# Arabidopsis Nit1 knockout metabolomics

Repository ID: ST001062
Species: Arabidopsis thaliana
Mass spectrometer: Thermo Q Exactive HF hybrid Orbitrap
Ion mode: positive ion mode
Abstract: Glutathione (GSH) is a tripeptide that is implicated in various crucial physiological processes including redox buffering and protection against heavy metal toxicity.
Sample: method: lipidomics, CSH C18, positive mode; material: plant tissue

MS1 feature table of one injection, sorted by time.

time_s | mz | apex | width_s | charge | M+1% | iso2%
621 | 217.195 | 1.5e6 | 4 | - | - | -
621 | 369.352 | 1.3e6 | 4 | 1 | 36 | -
621 | 808.550 | 1.3e6 | 4 | 1 | 48 | -
621 | 666.619 | 9.5e5 | 3 | 1 | 68 | -
621 | 404.778 | 9.3e5 | 4 | 2 | 54 | -
621 | 271.242 | 8.8e5 | 5 | 1 | 12 | -
621 | 205.195 | 8.1e5 | 3 | - | - | -
621 | 747.682 | 7.4e5 | 5 | 1 | 55 | 18
621 | 751.717 | 6.9e5 | 3 | - | - | -
621 | 492.405 | 6.8e5 | 10 | - | - | -
621 | 231.211 | 6.4e5 | 3 | - | - | -
621 | 964.813 | 6.3e5 | 3 | 1 | 74 | -
621 | 393.291 | 5.5e5 | 32 | - | - | -
621 | 163.148 | 5.2e5 | 3 | - | - | -
622 | 367.336 | 8.8e5 | 4 | 1 | 24 | -
622 | 532.440 | 5.3e5 | 7 | - | - | -
622 | 727.580 | 5.2e5 | 3 | 1 | 51 | -
625 | 848.771 | 4.0e6 | 3 | 1 | 61 | 20
625 | 477.446 | 2.2e6 | 3 | 1 | 38 | 9
625 | 750.713 | 1.6e6 | 4 | 1 | 70 | 19
625 | 853.727 | 1.5e6 | 3 | 1 | 57 | 18
625 | 411.401 | 7.9e5 | 3 | - | - | -
626 | 879.742 | 2.5e6 | 3 | 1 | 69 | 17
626 | 755.669 | 1.0e6 | 3 | 1 | 54 | 16
626 | 413.267 | 1.9e6 | 6 | - | - | -
626 | 836.729 | 7.7e5 | 4 | 1 | 77 | -
627 | 992.883 | 5.7e5 | 4 | 1 | 89 | 38
628 | 150.027 | 3.4e6 | 6 | - | - | -
628 | 920.859 | 6.5e5 | 4 | 1 | 67 | 23
628 | 414.270 | 5.7e5 | 6 | - | - | -
629 | 214.080 | 1.6e6 | 20 | - | - | -
629 | 214.106 | 6.2e5 | 25 | - | - | -
630 | 711.606 | 5.0e6 | 3 | 1 | 52 | 16
630 | 905.758 | 2.7e6 | 6 | 1 | 68 | 20
630 | 689.625 | 1.0e6 | 3 | 1 | 59 | 15
630 | 327.305 | 7.9e5 | 2 | 1 | 14 | -
630 | 996.898 | 7.7e5 | 3 | 1 | 72 | 26
630 | 311.274 | 6.2e5 | 2 | - | - | -
630 | 271.242 | 5.4e5 | 4 | - | - | -
630 | 840.760 | 5.2e5 | 3 | 1 | 57 | -
630 | 682.642 | 1.8e6 | 5 | 1 | 18 | -
630 | 203.180 | 9.9e5 | 4 | - | - | -
630 | 385.374 | 7.5e5 | 5 | - | - | -
630 | 217.195 | 6.4e5 | 4 | - | - | -
630 | 339.305 | 5.2e5 | 4 | 1 | 32 | -
631 | 245.227 | 6.2e5 | 4 | - | - | -
632 | 685.591 | 4.4e6 | 5 | 1 | 51 | 14
632 | 694.651 | 3.5e6 | 4 | 1 | 51 | 10
632 | 699.606 | 1.6e6 | 5 | 1 | 61 | 13
632 | 299.274 | 1.1e6 | 4 | - | - | -
632 | 279.232 | 9.1e5 | 4 | 1 | 21 | -
632 | 677.624 | 5.6e5 | 4 | 1 | 46 | -
632 | 399.399 | 5.1e5 | 4 | 1 | 40 | -
632 | 205.195 | 5.0e5 | 4 | - | - | -
632 | 395.367 | 4.9e5 | 4 | 1 | 34 | -
633 | 141.001 | 4.0e6 | 6 | - | - | -
634 | 952.834 | 3.3e6 | 4 | 1 | 70 | 24
634 | 679.619 | 6.1e5 | 9 | - | - | -
634 | 957.789 | 1.0e6 | 4 | 1 | 67 | 25
635 | 698.683 | 1.0e6 | 4 | 1 | 62 | 23
636 | 880.792 | 5.2e6 | 4 | 1 | 65 | 21
636 | 885.747 | 8.9e5 | 4 | 1 | 58 | 29
636 | 216.923 | 7.1e5 | 9 | - | - | -
636 | 131.163 | 2.6e6 | 7 | 1 | 6 | -
636 | 413.267 | 2.0e6 | 7 | 1 | 29 | -
636 | 790.745 | 1.4e6 | 4 | - | - | -
636 | 791.748 | 1.2e6 | 4 | 1 | 26 | -
636 | 795.700 | 6.5e5 | 4 | 1 | 67 | -
637 | 150.027 | 3.5e6 | 3 | 1 | 5 | -
638 | 150.027 | 3.4e6 | 2 | - | - | -
638 | 409.383 | 2.0e6 | 3 | 1 | 28 | -
638 | 132.138 | 6.4e5 | 15 | - | - | -
639 | 1022.891 | 3.6e6 | 4 | 1 | 77 | 31
639 | 816.761 | 2.2e6 | 3 | 1 | 57 | 20
639 | 1027.846 | 2.1e6 | 2 | 1 | 64 | 24
639 | 209.081 | 1.6e6 | 6 | - | - | -
639 | 782.761 | 1.5e6 | 3 | 1 | 59 | 14
639 | 749.624 | 1.3e6 | 3 | 1 | 65 | 16
639 | 191.071 | 1.1e6 | 6 | - | - | -
639 | 784.550 | 1.0e6 | 5 | 1 | 54 | 15
639 | 787.716 | 8.7e5 | 3 | 1 | 56 | 18
639 | 392.778 | 7.8e5 | 6 | 2 | 49 | -
639 | 821.716 | 7.0e5 | 3 | 1 | 69 | 22
639 | 978.849 | 5.4e5 | 3 | 1 | 70 | 29
639 | 167.034 | 5.0e5 | 6 | - | - | -
639 | 847.732 | 2.8e6 | 4 | 1 | 67 | 23
639 | 410.778 | 1.1e6 | 4 | 2 | 45 | -
640 | 247.167 | 5.7e5 | 81 | - | - | -
641 | 425.802 | 5.9e5 | 6 | - | - | -
641 | 677.624 | 7.0e5 | 5 | - | - | -
641 | 714.677 | 4.9e5 | 3 | 1 | 45 | -
642 | 1074.000 | 1.5e6 | 4 | 1 | 83 | 36
642 | 299.274 | 1.0e6 | 5 | 1 | 24 | -
642 | 257.227 | 8.5e5 | 3 | - | - | -
642 | 147.117 | 7.4e5 | 5 | - | - | -
642 | 203.180 | 6.2e5 | 3 | - | - | -
642 | 327.305 | 5.4e5 | 8 | - | - | -
642 | 285.258 | 1.0e6 | 5 | 1 | 27 | -
642 | 243.211 | 9.5e5 | 3 | 1 | 8 | -
642 | 173.910 | 6.6e5 | 4 | - | - | -
643 | 173.659 | 1.3e6 | 4 | - | - | -
643 | 715.580 | 1.2e6 | 5 | 1 | 45 | 22
643 | 161.133 | 8.4e5 | 4 | - | - | -
643 | 175.149 | 8.4e5 | 4 | - | - | -
643 | 173.664 | 8.1e5 | 4 | - | - | -
643 | 562.536 | 7.0e5 | 8 | 1 | 53 | -
643 | 135.117 | 6.9e5 | 4 | - | - | -
644 | 214.099 | 1.1e6 | 32 | - | - | -
645 | 778.745 | 1.6e6 | 3 | 1 | 60 | 15
645 | 613.572 | 6.2e5 | 4 | 1 | 48 | -
645 | 795.700 | 6.0e5 | 5 | 1 | 67 | -
645 | 824.772 | 5.1e5 | 3 | 1 | 64 | -
645 | 992.844 | 5.0e6 | 4 | - | - | -
645 | 994.851 | 1.3e6 | 5 | 1 | 34 | -
645 | 885.747 | 9.3e5 | 3 | 1 | 69 | -
647 | 747.609 | 1.4e6 | 5 | 1 | 61 | 19
647 | 395.368 | 1.1e6 | 5 | 1 | 23 | -
647 | 993.848 | 3.7e6 | 5 | - | - | -
647 | 876.803 | 2.7e6 | 4 | 1 | 66 | 25
647 | 997.800 | 2.4e6 | 4 | 1 | 68 | 29
647 | 209.081 | 1.6e6 | 5 | 1 | 12 | -
647 | 850.787 | 1.0e6 | 4 | 1 | 52 | 21
647 | 881.757 | 7.6e5 | 5 | - | - | -
647 | 738.714 | 6.6e5 | 3 | 1 | 62 | -
647 | 167.034 | 5.8e5 | 5 | - | - | -
647 | 747.681 | 4.9e5 | 4 | 1 | 54 | -
647 | 1004.844 | 4.9e5 | 5 | 1 | 74 | -
647 | 409.383 | 1.7e6 | 4 | 1 | 34 | -
647 | 411.399 | 8.3e5 | 4 | 1 | 31 | -
647 | 713.622 | 5.5e5 | 3 | 1 | 43 | -
648 | 749.696 | 5.8e5 | 4 | 1 | 69 | 16
648 | 130.161 | 5.0e5 | 15 | - | - | -
648 | 882.759 | 6.0e5 | 4 | - | - | -
649 | 214.102 | 1.5e6 | 46 | - | - | -
650 | 141.001 | 4.4e6 | 6 | - | - | -
650 | 933.790 | 4.4e6 | 4 | 1 | 70 | 22
650 | 907.774 | 3.3e6 | 5 | 1 | 58 | 19
650 | 830.776 | 2.6e6 | 4 | 1 | 63 | 17
652 | 848.582 | 1.0e6 | 4 | 1 | 47 | 21
652 | 424.794 | 2.7e6 | 4 | 2 | 53 | -
652 | 324.217 | 8.8e5 | 44 | 1 | 18 | -
653 | 150.027 | 3.7e6 | 6 | 1 | 3 | -
653 | 959.805 | 3.0e6 | 5 | - | - | -
653 | 990.865 | 7.7e5 | 4 | - | - | -
654 | 411.786 | 9.5e5 | 7 | 2 | 61 | -
654 | 960.809 | 2.2e6 | 5 | 1 | 33 | -
654 | 414.270 | 6.7e5 | 43 | 1 | 11 | -
655 | 701.622 | 9.0e5 | 4 | 1 | 57 | -
656 | 279.141 | 5.4e5 | 138 | - | - | -
656 | 696.667 | 8.5e5 | 4 | 1 | 71 | 19
656 | 983.821 | 8.3e5 | 4 | 1 | 86 | 58
657 | 978.865 | 3.4e6 | 3 | 1 | 71 | 46
657 | 868.828 | 1.0e6 | 4 | - | - | -
657 | 939.912 | 6.6e5 | 4 | 1 | 63 | -
657 | 910.830 | 3.9e6 | 4 | 1 | 25 | -
657 | 409.383 | 7.2e5 | 5 | 1 | 34 | -
657 | 383.368 | 5.2e5 | 4 | 1 | 32 | -
657 | 630.598 | 5.0e5 | 4 | - | - | -
658 | 613.572 | 1.5e6 | 4 | 1 | 55 | -
658 | 404.272 | 5.5e5 | 4 | 2 | 38 | -
659 | 423.399 | 1.1e6 | 4 | 1 | 40 | -
659 | 913.778 | 2.8e6 | 4 | 1 | 63 | 25
659 | 830.776 | 2.7e6 | 3 | 1 | 62 | 19
659 | 806.534 | 1.3e6 | 4 | 1 | 47 | 22
659 | 403.771 | 1.2e6 | 4 | - | - | -
659 | 835.732 | 5.0e5 | 3 | 1 | 72 | -
660 | 871.806 | 5.0e5 | 4 | 1 | 37 | -
660 | 214.106 | 7.1e5 | 19 | - | - | -
660 | 141.001 | 4.4e6 | 22 | - | - | -
660 | 236.073 | 1.4e6 | 20 | 1 | 15 | -
662 | 844.792 | 9.6e5 | 3 | 1 | 83 | 41
662 | 784.550 | 6.8e5 | 3 | 1 | 35 | 8
662 | 209.081 | 1.7e6 | 3 | 1 | 11 | -
662 | 191.071 | 1.1e6 | 3 | - | - | -
662 | 395.368 | 8.4e5 | 3 | 1 | 33 | -
662 | 327.305 | 7.9e5 | 3 | 1 | 24 | -
662 | 839.706 | 6.4e5 | 3 | 1 | 64 | 26
663 | 562.535 | 1.1e6 | 3 | 1 | 42 | -
663 | 463.430 | 8.6e5 | 3 | 1 | 29 | -
663 | 325.289 | 6.9e5 | 3 | 1 | 23 | -
663 | 726.713 | 6.5e5 | 4 | 1 | 66 | -
665 | 850.597 | 1.1e6 | 4 | 1 | 55 | 16
665 | 780.760 | 1.0e6 | 3 | 1 | 59 | 20
666 | 425.802 | 4.1e6 | 4 | 2 | 58 | -
666 | 131.163 | 2.6e6 | 11 | - | - | -
666 | 913.778 | 2.5e6 | 3 | 1 | 67 | 23
666 | 613.571 | 7.9e5 | 4 | 1 | 55 | -
668 | 1026.835 | 1.7e6 | 5 | 1 | 42 | -
668 | 562.535 | 9.5e5 | 3 | 1 | 44 | -
669 | 953.810 | 2.7e6 | 4 | 1 | 74 | -
669 | 327.305 | 5.4e5 | 4 | 1 | 17 | -
669 | 698.661 | 5.0e5 | 4 | 1 | 58 | -
669 | 682.638 | 7.7e5 | 4 | - | - | -
670 | 424.794 | 6.0e5 | 4 | 2 | 46 | -
670 | 681.634 | 1.4e6 | 4 | - | - | -
671 | 904.834 | 4.2e6 | 4 | 1 | 65 | 21
671 | 935.805 | 3.3e6 | 4 | 1 | 67 | 24
671 | 808.550 | 2.6e6 | 5 | 1 | 45 | 14
671 | 1000.849 | 2.4e6 | 2 | 1 | 77 | 25
671 | 1025.831 | 2.1e6 | 6 | - | - | -
671 | 404.778 | 2.0e6 | 5 | 2 | 58 | -
671 | 1022.882 | 1.8e6 | 5 | 1 | 27 | -
671 | 747.609 | 1.6e6 | 5 | 1 | 61 | 18
671 | 191.071 | 1.3e6 | 5 | - | - | -
671 | 909.787 | 1.2e6 | 4 | 1 | 54 | 19
671 | 878.818 | 8.6e5 | 4 | 1 | 57 | -
671 | 870.807 | 7.6e5 | 3 | 1 | 61 | -
671 | 768.760 | 7.3e5 | 2 | 1 | 46 | -
671 | 955.817 | 7.1e5 | 4 | - | - | -
671 | 961.821 | 3.3e6 | 2 | 1 | 72 | 29
671 | 209.081 | 1.8e6 | 3 | - | - | -
671 | 279.145 | 5.2e5 | 31 | - | - | -
673 | 214.102 | 1.4e6 | 17 | - | - | -
674 | 858.808 | 2.4e6 | 4 | 1 | 61 | 22
674 | 863.763 | 5.0e5 | 4 | 1 | 69 | -
675 | 982.882 | 1.1e6 | 4 | 1 | 74 | 33
675 | 884.823 | 5.1e5 | 5 | - | - | -
676 | 613.572 | 1.9e6 | 5 | 1 | 57 | 12
677 | 915.794 | 3.8e6 | 4 | 1 | 69 | 25
677 | 722.682 | 3.7e6 | 3 | 1 | 51 | 15
677 | 727.638 | 2.0e6 | 4 | 1 | 53 | 15
677 | 424.794 | 1.1e6 | 5 | 2 | 53 | -
677 | 630.598 | 5.8e5 | 4 | 1 | 54 | -
677 | 1032.913 | 5.3e5 | 3 | 1 | 63 | 26
677 | 409.384 | 5.0e5 | 4 | 1 | 29 | -
678 | 1006.897 | 1.7e6 | 3 | 1 | 77 | 34
678 | 380.280 | 8.2e5 | 112 | 1 | 30 | -
678 | 551.556 | 8.1e5 | 3 | 1 | 40 | -
678 | 870.808 | 5.9e5 | 3 | 1 | 67 | -
678 | 411.786 | 5.6e5 | 3 | 2 | 47 | -
679 | 846.808 | 5.1e6 | 3 | 1 | 67 | 21
679 | 851.763 | 1.0e6 | 3 | 1 | 70 | 22
679 | 826.597 | 8.2e5 | 5 | 1 | 47 | 23
680 | 413.802 | 2.1e6 | 5 | 2 | 57 | -
682 | 413.267 | 2.6e6 | 19 | - | - | -
682 | 216.923 | 8.3e5 | 53 | - | - | -
682 | 863.763 | 7.4e5 | 3 | 1 | 71 | 26
682 | 167.034 | 7.1e5 | 5 | - | - | -
682 | 317.115 | 5.0e5 | 18 | - | - | -
682 | 903.794 | 3.0e6 | 3 | 1 | 66 | 27
682 | 858.808 | 3.0e6 | 3 | 1 | 68 | 19
682 | 323.197 | 5.8e5 | 11 | - | - | -
683 | 187.058 | 8.5e5 | 60 | - | - | -
684 | 806.535 | 6.5e5 | 5 | 1 | 38 | -
684 | 613.572 | 8.0e5 | 5 | - | - | -
685 | 915.794 | 1.6e6 | 4 | 1 | 80 | 25
685 | 614.575 | 5.2e5 | 4 | - | - | -
685 | 131.163 | 2.8e6 | 21 | - | - | -
686 | 784.550 | 3.4e6 | 6 | 1 | 50 | 17
686 | 392.778 | 2.8e6 | 5 | 2 | 48 | -
686 | 545.509 | 2.2e6 | 4 | 1 | 45 | 10
686 | 846.807 | 2.2e6 | 4 | 1 | 65 | 20
686 | 279.153 | 9.3e5 | 6 | 1 | 13 | -
686 | 851.763 | 7.8e5 | 3 | 1 | 57 | 27
687 | 950.874 | 7.6e5 | 4 | 1 | 66 | 29
688 | 141.001 | 4.4e6 | 30 | - | - | -
688 | 214.080 | 1.7e6 | 37 | - | - | -
688 | 214.074 | 6.6e5 | 4 | - | - | -
688 | 997.815 | 9.5e5 | 5 | - | - | -
688 | 850.597 | 5.4e5 | 4 | 1 | 76 | -
689 | 1004.906 | 9.8e5 | 4 | 1 | 51 | -
689 | 244.217 | 8.1e5 | 3 | 2 | 28 | -
689 | 244.468 | 6.1e5 | 3 | - | - | -
689 | 698.661 | 2.3e6 | 3 | 1 | 52 | 15
689 | 244.225 | 5.3e5 | 3 | - | - | -
690 | 425.802 | 1.5e6 | 5 | 2 | 49 | -
690 | 958.882 | 4.0e6 | 5 | 1 | 60 | 24
690 | 932.866 | 2.0e6 | 6 | - | - | -
690 | 1003.897 | 1.0e6 | 4 | - | - | -
690 | 998.818 | 9.0e5 | 4 | 1 | 44 | 21
690 | 964.840 | 7.3e5 | 7 | - | - | -
691 | 214.106 | 5.5e5 | 26 | - | - | -
691 | 214.102 | 1.4e6 | 11 | - | - | -
692 | 937.822 | 6.9e5 | 6 | 1 | 65 | -
692 | 130.162 | 5.8e5 | 15 | - | - | -
692 | 150.027 | 3.9e6 | 6 | - | - | -
692 | 984.898 | 1.1e6 | 3 | 1 | 76 | 31
693 | 933.869 | 1.3e6 | 7 | 1 | 29 | 7
693 | 963.837 | 1.0e6 | 7 | - | - | -
694 | 226.952 | 9.1e5 | 53 | - | - | -
695 | 397.384 | 1.2e6 | 3 | 1 | 28 | -
695 | 796.792 | 6.3e5 | 3 | 1 | 60 | -
695 | 414.270 | 6.0e5 | 6 | - | - | -
696 | 317.115 | 5.7e5 | 6 | - | - | -
696 | 912.855 | 3.7e6 | 5 | 1 | 80 | 32
696 | 891.794 | 2.1e6 | 3 | 1 | 77 | 28
696 | 808.551 | 1.4e6 | 5 | 1 | 46 | -
696 | 1059.001 | 1.2e6 | 5 | 1 | 82 | 46
696 | 917.810 | 8.6e5 | 3 | 1 | 65 | 24
696 | 404.779 | 8.5e5 | 4 | - | - | -
696 | 614.575 | 8.3e5 | 3 | 1 | 25 | -
697 | 853.778 | 5.0e5 | 3 | 1 | 86 | -
697 | 630.598 | 6.6e5 | 3 | 1 | 45 | -
697 | 848.823 | 3.9e6 | 4 | 1 | 73 | 19
697 | 613.572 | 1.6e6 | 5 | - | - | -
698 | 1016.917 | 4.7e6 | 4 | 1 | 86 | 34
698 | 745.627 | 1.1e6 | 5 | - | - | -
698 | 984.896 | 7.1e5 | 3 | 1 | 74 | -
698 | 371.314 | 6.1e5 | 3 | - | - | -
699 | 163.148 | 7.3e5 | 5 | - | - | -
700 | 707.672 | 2.5e6 | 4 | 1 | 44 | 8
700 | 244.214 | 9.0e5 | 4 | - | - | -
700 | 245.227 | 7.8e5 | 4 | - | - | -
700 | 732.663 | 7.6e5 | 5 | - | - | -
700 | 371.306 | 6.3e5 | 2 | - | - | -
700 | 746.631 | 6.0e5 | 6 | - | - | -
700 | 304.207 | 5.0e5 | 2 | - | - | -
700 | 751.709 | 9.1e5 | 4 | - | - | -
701 | 243.211 | 5.4e6 | 4 | - | - | -
701 | 175.148 | 3.8e6 | 4 | 1 | 21 | -
701 | 135.117 | 3.8e6 | 4 | 1 | 9 | -
701 | 181.171 | 3.2e6 | 5 | 2 | 16 | -
701 | 219.211 | 2.5e6 | 4 | 1 | 10 | -
701 | 203.180 | 2.2e6 | 4 | 1 | 24 | -
701 | 181.176 | 2.0e6 | 5 | - | - | -
701 | 181.422 | 1.9e6 | 4 | - | - | -
701 | 233.227 | 1.7e6 | 4 | - | - | -
701 | 386.378 | 1.7e6 | 4 | - | - | -
701 | 938.871 | 1.6e6 | 4 | 1 | 76 | 32
701 | 133.101 | 1.5e6 | 3 | - | - | -
701 | 229.195 | 1.5e6 | 5 | - | - | -
701 | 205.196 | 1.4e6 | 5 | - | - | -
701 | 273.258 | 1.4e6 | 4 | - | - | -
701 | 247.242 | 1.3e6 | 4 | - | - | -
701 | 360.833 | 1.3e6 | 4 | - | - | -
701 | 181.427 | 1.2e6 | 5 | - | - | -
701 | 201.164 | 1.0e6 | 3 | - | - | -
701 | 261.258 | 6.5e5 | 4 | - | - | -
701 | 299.274 | 5.9e5 | 3 | - | - | -
701 | 314.293 | 5.8e5 | 3 | - | - | -
701 | 145.101 | 5.2e5 | 4 | - | - | -
701 | 147.117 | 4.6e6 | 4 | - | - | -
701 | 257.227 | 2.8e6 | 4 | 1 | 20 | -
701 | 189.164 | 2.3e6 | 4 | - | - | -
701 | 259.242 | 2.1e6 | 4 | - | - | -
701 | 287.274 | 1.8e6 | 4 | - | - | -
701 | 313.289 | 1.4e6 | 3 | - | - | -
701 | 217.195 | 1.4e6 | 4 | - | - | -
701 | 285.258 | 1.3e6 | 4 | - | - | -
701 | 215.180 | 1.3e6 | 4 | - | - | -
701 | 271.242 | 1.1e6 | 3 | - | - | -
701 | 737.696 | 1.1e6 | 3 | 1 | 22 | -
701 | 301.289 | 8.5e5 | 2 | - | - | -
701 | 193.195 | 7.1e5 | 4 | - | - | -
701 | 179.180 | 7.0e5 | 3 | - | - | -
701 | 128.062 | 6.4e5 | 3 | - | - | -
701 | 131.086 | 6.4e5 | 3 | - | - | -
701 | 241.195 | 6.3e5 | 4 | - | - | -
701 | 447.348 | 6.1e5 | 3 | - | - | -
702 | 159.117 | 5.4e5 | 4 | - | - | -
702 | 214.099 | 1.1e6 | 7 | - | - | -
703 | 214.102 | 1.4e6 | 10 | - | - | -
703 | 812.581 | 9.9e5 | 4 | 1 | 45 | -
703 | 836.823 | 2.7e6 | 3 | 1 | 63 | 20
703 | 214.074 | 6.4e5 | 13 | - | - | -
703 | 406.794 | 5.0e5 | 4 | 2 | 31 | -
704 | 912.854 | 1.9e6 | 3 | 1 | 66 | -
704 | 413.802 | 9.9e5 | 3 | 2 | 64 | -
704 | 952.886 | 3.4e6 | 4 | 1 | 80 | 24
704 | 931.826 | 1.4e6 | 3 | 1 | 67 | 31
704 | 891.794 | 9.1e5 | 2 | 1 | 63 | -
704 | 613.572 | 8.2e5 | 4 | 1 | 47 | -
704 | 957.841 | 5.9e5 | 2 | 1 | 39 | -
705 | 216.923 | 5.2e5 | 14 | - | - | -
705 | 1000.834 | 5.2e5 | 4 | - | - | -
706 | 698.661 | 2.5e6 | 4 | 1 | 64 | 21
706 | 244.721 | 9.3e5 | 3 | 2 | 23 | -
706 | 999.831 | 8.9e5 | 3 | - | - | -
706 | 244.972 | 6.8e5 | 3 | - | - | -
706 | 244.729 | 5.5e5 | 3 | - | - | -
706 | 341.321 | 5.3e5 | 3 | - | - | -
707 | 784.550 | 2.3e6 | 4 | 1 | 49 | -
707 | 392.778 | 2.2e6 | 3 | 2 | 32 | -
707 | 1005.915 | 1.4e6 | 4 | 1 | 74 | -
708 | 619.619 | 2.0e6 | 3 | 1 | 50 | 12
708 | 874.839 | 1.1e6 | 4 | 1 | 65 | 29
708 | 1004.917 | 5.6e5 | 3 | - | - | -
709 | 919.826 | 2.0e6 | 3 | 1 | 57 | 22
709 | 545.509 | 1.2e6 | 4 | 1 | 49 | 12
711 | 971.857 | 8.0e5 | 3 | 1 | 76 | 31
711 | 413.267 | 3.5e6 | 4 | 1 | 23 | -
711 | 960.897 | 1.3e6 | 3 | 1 | 56 | 20
711 | 908.866 | 1.0e6 | 3 | 1 | 59 | -
711 | 986.914 | 7.4e5 | 5 | 1 | 69 | 25
711 | 324.217 | 6.1e5 | 14 | 1 | 34 | -
711 | 226.952 | 6.0e5 | 13 | - | - | -
711 | 317.115 | 5.0e5 | 5 | - | - | -
712 | 214.102 | 1.3e6 | 6 | - | - | -
713 | 1049.904 | 3.5e6 | 3 | 1 | 81 | 34
713 | 749.697 | 2.3e6 | 3 | 1 | 61 | 18
713 | 940.886 | 2.0e6 | 4 | 1 | 72 | 27
713 | 850.839 | 6.8e5 | 3 | 1 | 82 | -
714 | 824.823 | 2.0e6 | 3 | 1 | 70 | 24
714 | 766.724 | 1.1e6 | 3 | 1 | 53 | 17
714 | 551.556 | 7.3e5 | 3 | 1 | 50 | -
715 | 214.102 | 1.4e6 | 3 | - | - | -
715 | 214.074 | 7.7e5 | 3 | - | - | -
716 | 1127.063 | 3.1e6 | 2 | 1 | 78 | 37
716 | 876.854 | 7.2e5 | 3 | - | - | -
716 | 877.857 | 6.5e5 | 3 | - | - | -
